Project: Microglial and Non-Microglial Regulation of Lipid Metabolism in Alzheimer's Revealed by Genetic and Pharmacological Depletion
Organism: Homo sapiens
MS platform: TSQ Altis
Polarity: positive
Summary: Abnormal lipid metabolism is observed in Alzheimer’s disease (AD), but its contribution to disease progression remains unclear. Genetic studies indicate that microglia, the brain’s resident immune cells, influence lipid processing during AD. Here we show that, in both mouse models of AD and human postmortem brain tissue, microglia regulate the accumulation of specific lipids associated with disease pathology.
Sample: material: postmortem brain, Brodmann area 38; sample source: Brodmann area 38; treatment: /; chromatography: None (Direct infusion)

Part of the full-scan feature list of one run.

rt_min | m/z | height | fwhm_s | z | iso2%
0.03 | 291.1 | 1.5e6 | 3 | 1 | -
0.03 | 244.1 | 1.0e6 | 3 | - | -
0.03 | 469.2 | 7.0e5 | 3 | - | -
0.03 | 538.3 | 4.7e5 | 3 | - | -
0.03 | 382.2 | 4.5e5 | 3 | - | -
0.03 | 512.4 | 4.3e5 | 4 | - | -
0.03 | 398.2 | 3.3e5 | 3 | - | -
0.03 | 278.1 | 3.2e5 | 3 | - | -
0.03 | 543.4 | 2.9e5 | 3 | - | -
0.03 | 488.2 | 2.0e5 | 3 | - | -
0.04 | 299.1 | 1.7e6 | 4 | - | -
0.04 | 225.1 | 9.1e5 | 3 | - | -
0.04 | 230.1 | 8.6e5 | 3 | - | -
0.04 | 528.3 | 8.5e5 | 3 | - | -
0.04 | 529.3 | 5.8e5 | 4 | - | -
0.04 | 458.3 | 5.1e5 | 4 | - | -
0.04 | 396.2 | 3.6e5 | 3 | - | -
0.05 | 545.3 | 1.4e6 | 5 | - | -
0.05 | 297.1 | 1.0e6 | 2 | - | -
0.05 | 552.2 | 9.5e5 | 3 | - | -
0.05 | 586.4 | 9.4e5 | 3 | - | -
0.05 | 270.1 | 7.0e5 | 3 | - | -
0.05 | 298.2 | 6.0e5 | 3 | - | -
0.05 | 296.1 | 5.9e5 | 3 | - | -
0.05 | 411.1 | 5.8e5 | 3 | - | -
0.05 | 513.3 | 5.6e5 | 5 | - | -
0.05 | 438.3 | 5.1e5 | 3 | - | -
0.05 | 372.2 | 5.0e5 | 3 | - | -
0.05 | 395.2 | 4.7e5 | 3 | - | -
0.05 | 446.3 | 4.3e5 | 3 | - | -
0.05 | 439.2 | 2.5e5 | 3 | - | -
0.07 | 277.1 | 1.6e6 | 2 | - | -
0.07 | 581.3 | 1.2e6 | 5 | - | -
0.07 | 580.3 | 9.6e5 | 3 | - | -
0.07 | 331.2 | 9.6e5 | 3 | - | -
0.07 | 332.2 | 9.1e5 | 3 | - | -
0.07 | 394.2 | 7.6e5 | 4 | - | -
0.07 | 333.1 | 5.7e5 | 4 | - | -
0.07 | 347.1 | 4.7e5 | 3 | - | -
0.07 | 520.2 | 4.6e5 | 3 | - | -
0.07 | 461.2 | 4.4e5 | 3 | - | -
0.07 | 489.2 | 4.3e5 | 3 | - | -
0.07 | 420.2 | 4.0e5 | 2 | - | -
0.08 | 413.2 | 2.0e6 | 3 | 1 | 20
0.08 | 265.1 | 1.6e6 | 3 | - | -
0.08 | 570.4 | 1.1e6 | 5 | 1 | -
0.08 | 455.2 | 9.8e5 | 3 | - | -
0.08 | 569.3 | 8.8e5 | 6 | - | -
0.08 | 314.2 | 6.2e5 | 3 | - | -
0.08 | 504.2 | 5.0e5 | 3 | - | -
0.08 | 518.4 | 4.3e5 | 3 | - | -
0.08 | 470.3 | 3.2e5 | 4 | - | -
0.08 | 412.2 | 3.2e5 | 3 | - | -
0.08 | 500.3 | 2.6e5 | 5 | - | -
0.08 | 560.7 | 8.4e4 | 8 | - | -
0.09 | 307.1 | 2.2e6 | 3 | 1 | -
0.09 | 209.0 | 1.4e6 | 6 | 1 | -
0.09 | 561.5 | 1.2e6 | 5 | - | -
0.09 | 377.2 | 1.1e6 | 6 | 1 | -
0.09 | 562.4 | 1.1e6 | 3 | 1 | -
0.09 | 481.2 | 1.0e6 | 4 | - | -
0.09 | 206.1 | 7.9e5 | 3 | - | -
0.09 | 482.2 | 7.7e5 | 3 | - | -
0.09 | 266.0 | 6.6e5 | 3 | - | -
0.09 | 357.1 | 6.3e5 | 3 | - | -
0.09 | 423.3 | 5.9e5 | 5 | - | -
0.09 | 399.3 | 5.7e5 | 3 | - | -
0.09 | 424.3 | 5.1e5 | 3 | - | -
0.09 | 483.3 | 4.9e5 | 3 | - | -
0.09 | 248.1 | 4.8e5 | 3 | - | -
0.09 | 594.5 | 4.8e5 | 4 | - | -
0.09 | 398.3 | 4.5e5 | 3 | - | -
0.09 | 533.3 | 3.2e5 | 6 | - | -
0.09 | 440.2 | 2.0e5 | 3 | - | -
0.09 | 356.4 | 1.5e5 | 3 | - | -
0.11 | 311.1 | 2.2e6 | 3 | 1 | -
0.11 | 309.2 | 1.4e6 | 3 | - | -
0.11 | 474.3 | 1.1e6 | 4 | 1 | 9
0.11 | 405.1 | 1.0e6 | 3 | 1 | -
0.11 | 254.0 | 1.0e6 | 3 | - | -
0.11 | 310.1 | 1.0e6 | 3 | - | -
0.11 | 255.0 | 8.6e5 | 3 | - | -
0.11 | 317.1 | 8.5e5 | 3 | - | -
0.11 | 336.1 | 5.1e5 | 3 | - | -
0.11 | 416.2 | 4.3e5 | 3 | - | -
0.11 | 479.2 | 4.2e5 | 4 | - | -
0.11 | 435.3 | 4.1e5 | 3 | - | -
0.11 | 510.3 | 4.1e5 | 4 | - | -
0.11 | 509.2 | 4.0e5 | 3 | - | -
0.11 | 553.3 | 3.9e5 | 4 | - | -
0.11 | 554.3 | 3.6e5 | 3 | - | -
0.11 | 449.2 | 3.1e5 | 3 | - | -
0.11 | 436.1 | 3.0e5 | 3 | - | -
0.11 | 584.1 | 2.9e5 | 5 | - | -
0.11 | 256.2 | 2.8e5 | 3 | - | -
0.11 | 448.3 | 2.6e5 | 4 | - | -
0.11 | 354.1 | 2.4e5 | 3 | - | -
0.12 | 289.1 | 1.8e6 | 3 | - | -
0.12 | 223.0 | 1.5e6 | 3 | - | -
0.12 | 388.2 | 7.4e5 | 3 | - | -
0.12 | 568.4 | 7.3e5 | 3 | - | -
0.12 | 469.2 | 6.5e5 | 3 | - | -
0.12 | 586.4 | 5.9e5 | 4 | - | -
0.12 | 492.2 | 5.4e5 | 3 | - | -
0.12 | 527.2 | 5.3e5 | 3 | - | -
0.12 | 389.1 | 5.2e5 | 3 | - | -
0.12 | 514.3 | 4.7e5 | 2 | - | -
0.12 | 468.4 | 4.2e5 | 3 | - | -
0.12 | 330.2 | 4.1e5 | 4 | - | -
0.12 | 345.2 | 3.5e5 | 3 | - | -
0.12 | 419.3 | 3.2e5 | 3 | - | -
0.12 | 537.3 | 3.2e5 | 4 | - | -
0.12 | 446.3 | 3.0e5 | 3 | - | -
0.12 | 536.3 | 2.9e5 | 3 | - | -
0.12 | 491.4 | 2.7e5 | 3 | - | -
0.12 | 447.2 | 2.6e5 | 3 | - | -
0.12 | 346.1 | 2.3e5 | 3 | - | -
0.12 | 272.1 | 2.0e5 | 3 | - | -
0.13 | 451.2 | 1.3e6 | 3 | 1 | 27
0.13 | 225.0 | 1.1e6 | 3 | - | -
0.13 | 306.2 | 9.6e5 | 2 | - | -
0.13 | 313.1 | 8.3e5 | 4 | - | -
0.13 | 585.4 | 8.0e5 | 3 | - | -
0.13 | 454.2 | 6.5e5 | 4 | - | -
0.13 | 276.1 | 6.2e5 | 3 | - | -
0.13 | 548.4 | 6.1e5 | 3 | - | -
0.13 | 412.2 | 5.0e5 | 3 | - | -
0.13 | 360.2 | 4.9e5 | 3 | - | -
0.13 | 549.2 | 4.1e5 | 3 | - | -
0.13 | 497.4 | 4.1e5 | 5 | - | -
0.13 | 532.3 | 4.1e5 | 3 | - | -
0.13 | 466.2 | 3.9e5 | 4 | - | -
0.13 | 320.1 | 3.5e5 | 3 | - | -
0.13 | 584.4 | 2.7e5 | 5 | - | -
0.13 | 543.6 | 8.4e4 | 6 | - | -
0.13 | 416.6 | 8.3e4 | 7 | - | -
0.13 | 593.7 | 8.1e4 | 4 | - | -
0.13 | 499.7 | 7.9e4 | 8 | - | -
0.15 | 331.1 | 9.7e5 | 5 | - | -
0.15 | 227.0 | 9.1e5 | 3 | - | -
0.15 | 384.2 | 6.9e5 | 3 | - | -
0.15 | 526.3 | 6.3e5 | 5 | - | -
0.15 | 541.3 | 5.6e5 | 6 | - | -
0.15 | 525.4 | 5.5e5 | 5 | - | -
0.15 | 540.4 | 5.4e5 | 6 | - | -
0.15 | 507.3 | 5.2e5 | 3 | - | -
0.15 | 576.3 | 5.0e5 | 4 | - | -
0.15 | 403.2 | 4.3e5 | 3 | - | -
0.15 | 539.4 | 3.7e5 | 6 | - | -
0.15 | 506.3 | 3.4e5 | 3 | - | -
0.15 | 340.2 | 3.1e5 | 3 | - | -
0.15 | 464.2 | 3.0e5 | 5 | - | -
0.15 | 430.2 | 2.8e5 | 3 | - | -
0.15 | 266.1 | 2.3e5 | 3 | - | -
0.15 | 431.1 | 1.9e5 | 3 | - | -
0.15 | 418.2 | 1.8e5 | 4 | - | -
0.15 | 444.4 | 1.3e5 | 6 | - | -
0.15 | 463.5 | 1.3e5 | 2 | - | -
0.15 | 543.2 | 1.2e5 | 4 | - | -
0.16 | 365.1 | 2.7e7 | 3 | - | -
0.16 | 233.0 | 2.7e6 | 4 | - | -
0.16 | 295.2 | 2.2e6 | 2 | 1 | -
0.16 | 363.2 | 1.9e6 | 3 | - | -
0.16 | 368.3 | 1.4e6 | 3 | - | -
0.16 | 251.0 | 1.1e6 | 6 | - | -
0.16 | 297.1 | 1.1e6 | 5 | - | -
0.16 | 364.2 | 9.0e5 | 3 | - | -
0.16 | 493.3 | 8.0e5 | 3 | 1 | -
0.16 | 423.2 | 6.3e5 | 3 | - | -
0.16 | 590.4 | 6.0e5 | 3 | - | -
0.16 | 433.1 | 5.4e5 | 3 | 1 | -
0.16 | 465.3 | 5.2e5 | 3 | - | -
0.16 | 516.3 | 2.9e5 | 6 | - | -
0.16 | 362.3 | 1.9e5 | 3 | - | -
0.16 | 593.3 | 1.3e5 | 22 | - | -
0.16 | 500.5 | 1.0e5 | 4 | - | -
0.17 | 230.1 | 1.5e6 | 3 | - | -
0.17 | 311.1 | 1.4e6 | 4 | - | -
0.17 | 455.3 | 1.3e6 | 3 | 1 | -
0.17 | 351.1 | 1.2e6 | 3 | - | -
0.17 | 425.2 | 9.8e5 | 3 | - | -
0.17 | 350.1 | 9.4e5 | 3 | - | -
0.17 | 513.3 | 8.6e5 | 3 | - | -
0.17 | 232.0 | 8.1e5 | 4 | - | -
0.17 | 400.4 | 7.3e5 | 3 | - | -
0.17 | 564.4 | 6.7e5 | 3 | - | -
0.17 | 574.3 | 6.6e5 | 3 | 1 | -
0.17 | 286.1 | 6.3e5 | 3 | - | -
0.17 | 467.2 | 5.1e5 | 3 | - | -
0.17 | 401.2 | 4.7e5 | 3 | - | -
0.17 | 512.4 | 1.6e5 | 3 | - | -
0.19 | 283.1 | 2.0e6 | 3 | - | -
0.19 | 209.1 | 1.7e6 | 3 | - | -
0.19 | 338.1 | 1.6e6 | 3 | - | -
0.19 | 538.4 | 1.2e6 | 4 | - | -
0.19 | 355.1 | 9.6e5 | 3 | - | -
0.19 | 598.4 | 6.6e5 | 4 | - | -
0.19 | 445.2 | 6.5e5 | 3 | - | -
0.19 | 411.2 | 6.1e5 | 3 | 1 | -
0.19 | 599.3 | 4.7e5 | 3 | - | -
0.19 | 383.1 | 4.4e5 | 4 | - | -
0.19 | 380.2 | 3.9e5 | 3 | - | -
0.19 | 240.1 | 3.8e5 | 3 | - | -
0.19 | 382.4 | 3.2e5 | 3 | - | -
0.19 | 477.1 | 2.6e5 | 3 | - | -
0.19 | 420.1 | 2.5e5 | 3 | - | -
0.19 | 475.3 | 1.8e5 | 5 | - | -
0.19 | 542.6 | 1.4e5 | 10 | - | -
0.19 | 586.9 | 1.2e5 | 6 | - | -
0.20 | 281.1 | 2.5e6 | 3 | 1 | -
0.20 | 482.2 | 1.0e6 | 4 | - | -
0.20 | 258.1 | 8.4e5 | 3 | - | -
0.20 | 228.0 | 8.0e5 | 3 | - | -
0.20 | 594.4 | 7.3e5 | 4 | - | -
0.20 | 595.3 | 6.9e5 | 6 | - | -
0.20 | 580.4 | 6.6e5 | 4 | - | -
0.20 | 259.0 | 6.3e5 | 3 | - | -
0.20 | 528.3 | 5.9e5 | 5 | 1 | -
0.20 | 505.2 | 5.7e5 | 3 | - | -
0.20 | 483.2 | 5.3e5 | 3 | - | -
0.20 | 504.4 | 5.0e5 | 3 | - | -
0.20 | 443.2 | 4.8e5 | 3 | 1 | -
0.20 | 532.3 | 4.1e5 | 3 | - | -
0.20 | 531.3 | 3.9e5 | 3 | - | -
0.20 | 310.2 | 2.8e5 | 3 | - | -
0.20 | 290.1 | 2.2e5 | 3 | - | -
0.20 | 410.3 | 2.2e5 | 3 | - | -
0.20 | 390.1 | 1.8e5 | 3 | - | -
0.20 | 520.0 | 6.6e4 | 6 | - | -
0.21 | 214.1 | 2.4e6 | 3 | - | -
0.21 | 323.1 | 1.9e6 | 4 | 1 | 26
0.21 | 215.1 | 1.8e6 | 3 | - | -
0.21 | 295.1 | 1.3e6 | 3 | - | -
0.21 | 216.0 | 1.1e6 | 3 | - | -
0.21 | 343.1 | 9.1e5 | 4 | - | -
0.21 | 234.0 | 7.7e5 | 3 | - | -
0.21 | 326.2 | 5.9e5 | 2 | - | -
0.21 | 433.3 | 5.8e5 | 3 | - | -
0.21 | 469.3 | 5.6e5 | 3 | - | -
0.21 | 581.2 | 5.5e5 | 2 | - | -
0.21 | 424.2 | 5.3e5 | 3 | - | -
0.21 | 294.2 | 4.6e5 | 3 | - | -
0.21 | 387.2 | 4.5e5 | 3 | - | -
0.21 | 405.3 | 4.2e5 | 3 | - | -
0.21 | 481.3 | 3.7e5 | 3 | - | -
0.21 | 555.3 | 3.5e5 | 3 | - | -
0.21 | 361.1 | 3.4e5 | 3 | - | -
0.21 | 362.2 | 1.5e5 | 3 | - | -
0.21 | 486.6 | 6.5e4 | 4 | - | -
0.23 | 213.1 | 2.3e6 | 8 | - | -
0.23 | 416.3 | 9.4e5 | 4 | - | -
0.23 | 212.1 | 8.4e5 | 4 | - | -
0.23 | 418.2 | 7.9e5 | 4 | - | -
0.23 | 551.4 | 7.7e5 | 3 | - | -
0.23 | 391.2 | 7.5e5 | 4 | - | -
0.23 | 457.3 | 6.5e5 | 3 | - | -
0.23 | 522.4 | 5.7e5 | 3 | - | -
0.23 | 354.2 | 5.0e5 | 3 | - | -
0.23 | 495.2 | 4.3e5 | 4 | - | -
0.23 | 270.1 | 3.4e5 | 3 | - | -
0.23 | 554.4 | 2.8e5 | 3 | - | -
0.23 | 456.2 | 2.5e5 | 3 | - | -
0.23 | 579.0 | 2.1e5 | 8 | - | -
0.23 | 579.9 | 1.8e5 | 6 | - | -
0.23 | 552.9 | 9.2e4 | 7 | - | -
0.23 | 567.0 | 9.0e4 | 7 | - | -
0.24 | 519.3 | 1.8e6 | 3 | 1 | 11
0.24 | 277.1 | 1.7e6 | 3 | 1 | -
0.24 | 518.3 | 1.2e6 | 4 | - | -
0.24 | 561.4 | 7.5e5 | 3 | 1 | 26
0.24 | 550.3 | 6.9e5 | 2 | - | -
0.24 | 521.2 | 5.9e5 | 6 | - | -
0.24 | 467.3 | 5.3e5 | 3 | 1 | -
0.24 | 598.4 | 4.3e5 | 4 | - | -
0.24 | 344.1 | 4.0e5 | 2 | - | -
0.24 | 450.1 | 3.6e5 | 4 | - | -
0.24 | 316.1 | 3.6e5 | 4 | - | -
0.24 | 549.5 | 2.6e5 | 3 | - | -
0.24 | 592.2 | 2.5e5 | 10 | - | -
0.24 | 428.5 | 2.3e5 | 2 | - | -
0.24 | 592.7 | 1.8e5 | 6 | - | -
0.25 | 297.2 | 1.2e6 | 3 | 1 | -
0.25 | 385.2 | 1.1e6 | 3 | 1 | -
0.25 | 259.1 | 1.0e6 | 3 | - | -
0.25 | 315.1 | 9.6e5 | 3 | - | -
0.25 | 384.3 | 7.9e5 | 3 | - | -
0.25 | 247.1 | 7.1e5 | 3 | - | -
0.25 | 577.4 | 5.4e5 | 3 | - | -
0.25 | 419.2 | 5.2e5 | 3 | 1 | -
0.25 | 528.2 | 5.1e5 | 3 | - | -
0.25 | 248.0 | 4.7e5 | 6 | - | -
0.25 | 460.1 | 4.5e5 | 3 | - | -
0.25 | 464.2 | 4.0e5 | 3 | - | -
0.25 | 430.2 | 3.9e5 | 3 | - | -
0.25 | 560.3 | 3.7e5 | 3 | - | -
0.25 | 559.4 | 3.7e5 | 3 | - | -
0.25 | 358.2 | 3.1e5 | 3 | - | -
0.25 | 306.2 | 3.1e5 | 3 | - | -
0.25 | 590.4 | 3.0e5 | 6 | - | -
0.25 | 478.2 | 2.8e5 | 3 | - | -
0.25 | 359.1 | 2.2e5 | 3 | - | -
0.25 | 398.3 | 2.2e5 | 4 | - | -
0.25 | 576.5 | 1.3e5 | 3 | - | -
0.25 | 374.2 | 9.9e4 | 5 | - | -
0.27 | 284.0 | 4.8e6 | 5 | - | -
0.27 | 301.1 | 2.6e6 | 3 | - | -
0.27 | 285.0 | 2.5e6 | 3 | - | -
0.27 | 239.1 | 2.1e6 | 3 | - | -
0.27 | 257.0 | 1.7e6 | 5 | - | -
0.27 | 473.3 | 1.7e6 | 3 | 1 | -
0.27 | 470.3 | 1.2e6 | 4 | - | -
0.27 | 471.3 | 1.1e6 | 3 | - | -
0.27 | 368.3 | 1.0e6 | 3 | - | -
0.27 | 317.1 | 9.9e5 | 4 | 1 | -
0.27 | 472.3 | 8.5e5 | 3 | - | -
0.27 | 433.9 | 5.5e5 | 3 | - | -
0.27 | 573.5 | 5.1e5 | 3 | 1 | -
0.27 | 376.2 | 4.7e5 | 3 | - | -
0.27 | 506.3 | 4.4e5 | 2 | 1 | -
0.27 | 404.2 | 4.1e5 | 3 | - | -
0.27 | 531.3 | 3.6e5 | 3 | - | -
0.27 | 505.6 | 1.9e5 | 6 | - | -
0.27 | 486.3 | 1.9e5 | 4 | - | -
0.28 | 273.1 | 3.0e6 | 5 | 1 | -
0.28 | 237.1 | 1.9e6 | 4 | 1 | -
0.28 | 351.1 | 1.8e6 | 3 | 1 | -
0.28 | 275.1 | 1.7e6 | 3 | 1 | -
0.28 | 291.1 | 1.2e6 | 4 | 1 | -
0.28 | 417.1 | 1.1e6 | 3 | 1 | -
0.28 | 307.1 | 8.9e5 | 3 | - | -
0.28 | 290.1 | 7.8e5 | 5 | - | -
0.28 | 391.2 | 7.0e5 | 3 | - | -
0.28 | 524.4 | 5.7e5 | 3 | - | -
0.28 | 383.2 | 5.0e5 | 3 | - | -
0.28 | 421.2 | 4.8e5 | 3 | - | -
0.28 | 331.1 | 4.6e5 | 3 | - | -
0.28 | 538.3 | 4.3e5 | 3 | - | -
0.28 | 382.4 | 4.2e5 | 4 | - | -
0.28 | 578.3 | 4.1e5 | 5 | - | -
0.28 | 203.1 | 4.1e5 | 3 | - | -
0.28 | 462.2 | 3.3e5 | 4 | 1 | -
0.28 | 499.2 | 3.1e5 | 5 | - | -
0.28 | 477.3 | 1.9e5 | 4 | - | -
0.28 | 432.1 | 8.2e4 | 12 | - | -
0.28 | 364.5 | 6.4e4 | 8 | - | -
0.29 | 234.0 | 1.6e6 | 3 | - | -
0.29 | 295.2 | 1.4e6 | 3 | 1 | -
0.29 | 309.1 | 1.3e6 | 3 | - | -
0.29 | 502.3 | 1.1e6 | 3 | 1 | 17
0.29 | 453.2 | 9.7e5 | 3 | 1 | -
0.29 | 545.3 | 9.2e5 | 3 | 1 | -
0.29 | 357.1 | 8.7e5 | 3 | - | -
0.29 | 377.2 | 5.6e5 | 5 | - | -
0.29 | 256.2 | 5.3e5 | 4 | - | -
0.29 | 552.3 | 5.2e5 | 3 | - | -
0.29 | 414.2 | 5.1e5 | 3 | - | -
0.29 | 575.3 | 3.4e5 | 4 | - | -
0.29 | 415.3 | 3.4e5 | 4 | - | -
0.29 | 501.5 | 3.1e5 | 5 | - | -
0.29 | 569.7 | 1.4e5 | 18 | - | -
0.31 | 206.0 | 1.4e6 | 3 | - | -
0.31 | 469.3 | 1.2e6 | 3 | - | -
0.31 | 525.2 | 9.3e5 | 3 | - | -
0.31 | 433.3 | 8.9e5 | 3 | - | -
0.31 | 395.1 | 7.9e5 | 3 | 1 | -
0.31 | 272.1 | 6.8e5 | 3 | - | -
0.31 | 526.2 | 5.7e5 | 3 | - | -
0.31 | 413.2 | 5.6e5 | 3 | - | -
0.31 | 412.2 | 5.0e5 | 3 | - | -
0.31 | 271.2 | 4.9e5 | 4 | - | -
0.31 | 571.3 | 3.9e5 | 6 | - | -
0.31 | 579.3 | 3.7e5 | 4 | - | -
0.31 | 572.3 | 3.5e5 | 5 | - | -
0.31 | 394.3 | 2.7e5 | 3 | - | -
0.31 | 513.3 | 2.5e5 | 4 | 1 | -
0.31 | 560.2 | 2.4e5 | 4 | - | -
0.31 | 599.5 | 1.8e5 | 2 | - | -
0.31 | 488.3 | 1.3e5 | 6 | - | -
0.31 | 490.0 | 6.7e4 | 8 | 1 | -
0.32 | 323.1 | 1.2e6 | 3 | - | -
0.32 | 493.3 | 1.1e6 | 6 | 1 | 10
0.32 | 304.2 | 9.1e5 | 3 | - | -
0.32 | 253.0 | 8.1e5 | 3 | - | -
0.32 | 517.3 | 5.8e5 | 3 | - | -
0.32 | 333.2 | 5.8e5 | 3 | - | -
0.32 | 516.4 | 5.2e5 | 2 | - | -
0.32 | 208.0 | 5.2e5 | 2 | - | -
0.32 | 577.3 | 5.1e5 | 3 | - | -
0.32 | 520.2 | 4.1e5 | 3 | - | -
0.32 | 576.1 | 4.1e5 | 5 | - | -
0.32 | 449.2 | 3.8e5 | 3 | - | -
0.32 | 361.1 | 3.7e5 | 3 | - | -
0.32 | 576.6 | 3.1e5 | 6 | - | -
0.32 | 252.1 | 2.9e5 | 3 | - | -
0.32 | 320.1 | 2.2e5 | 4 | - | -
0.33 | 209.0 | 2.0e6 | 2 | - | -
0.33 | 313.1 | 1.3e6 | 4 | 1 | -
0.33 | 553.3 | 9.6e5 | 3 | 1 | -
0.33 | 458.3 | 9.4e5 | 4 | - | -
0.33 | 459.2 | 7.4e5 | 3 | - | -
